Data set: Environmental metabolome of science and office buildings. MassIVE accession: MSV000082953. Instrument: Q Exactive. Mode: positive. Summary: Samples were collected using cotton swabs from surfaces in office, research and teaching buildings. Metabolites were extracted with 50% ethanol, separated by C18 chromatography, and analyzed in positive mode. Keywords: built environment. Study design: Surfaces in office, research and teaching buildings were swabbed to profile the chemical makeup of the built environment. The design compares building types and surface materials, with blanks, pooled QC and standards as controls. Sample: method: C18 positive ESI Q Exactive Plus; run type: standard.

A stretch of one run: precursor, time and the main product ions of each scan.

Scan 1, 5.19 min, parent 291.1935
Ion m/z = 55.0187,81.0702,81.8820,90.9769,95.0497,95.0857,111.0804,112.0408,205.1229,238.2338,242.2475,269.0566,273.1838,288.0602,291.1930
Abund = 27,36,28,66,38,34,32,28,31,30,69,46,44,33,999

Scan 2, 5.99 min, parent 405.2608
Ion m/z = 80.9483,84.0011,157.8019,170.9192,405.2611
Abund = 58,14,14,15,999

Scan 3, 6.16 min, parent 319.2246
Ion m/z = 71.0863,80.9483,81.0710,89.0601,97.0649,113.0594,120.9868,160.8000,220.9315,276.9395,319.2224
Abund = 44,62,47,45,43,40,58,35,36,36,999

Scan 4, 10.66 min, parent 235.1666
Ion m/z = 57.0706,59.0611,97.0764,109.0764,110.0715,111.0920,112.0872,122.0718,124.0870,126.1027,136.0870,138.1024,148.0871,149.0821,150.1027,151.0976,152.1180,177.1130,179.1062,190.1084,218.1405,235.1688
Abund = 133,76,82,102,125,123,139,82,132,83,99,91,93,106,84,143,81,147,130,98,97,999

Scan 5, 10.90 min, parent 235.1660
Ion m/z = 56.0502,57.0706,85.0764,97.0764,109.0762,110.0716,111.0917,112.0872,122.0715,124.0869,126.1027,136.0866,138.1023,148.0868,149.0820,150.1023,151.0973,177.1131,179.1064,190.1085,218.1393,235.1688
Abund = 94,122,99,112,91,157,171,177,108,165,103,120,115,106,117,106,126,162,140,155,145,999

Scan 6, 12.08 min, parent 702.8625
Ion m/z = 90.9770,158.9639,226.9512,294.9385,362.9259,430.9136
Abund = 342,406,999,59,234,69

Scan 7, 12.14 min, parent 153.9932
Ion m/z = 68.9433,71.9408,71.9523,72.9377,79.9970,89.0023,90.0010,90.9481,92.0062,98.0076,101.0114,112.0181,112.9669,113.0168,113.9638,117.9596,130.0165,130.9774,131.9742,135.9700,140.9753,153.9931
Abund = 107,562,102,202,96,582,135,49,42,167,279,790,999,188,641,143,43,141,111,86,71,108

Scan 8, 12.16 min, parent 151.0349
Ion m/z = 67.9355,78.9993,82.0142,86.9931,88.0046,97.0099,100.0246,105.0035,110.0088,110.0715,111.0204,115.9642,123.0403,126.9720,128.0192,129.0202,133.9746,134.0711,138.9800,140.9511,146.0296,151.0352
Abund = 119,83,78,61,515,124,235,81,145,41,999,117,68,73,601,43,68,63,67,163,43,207
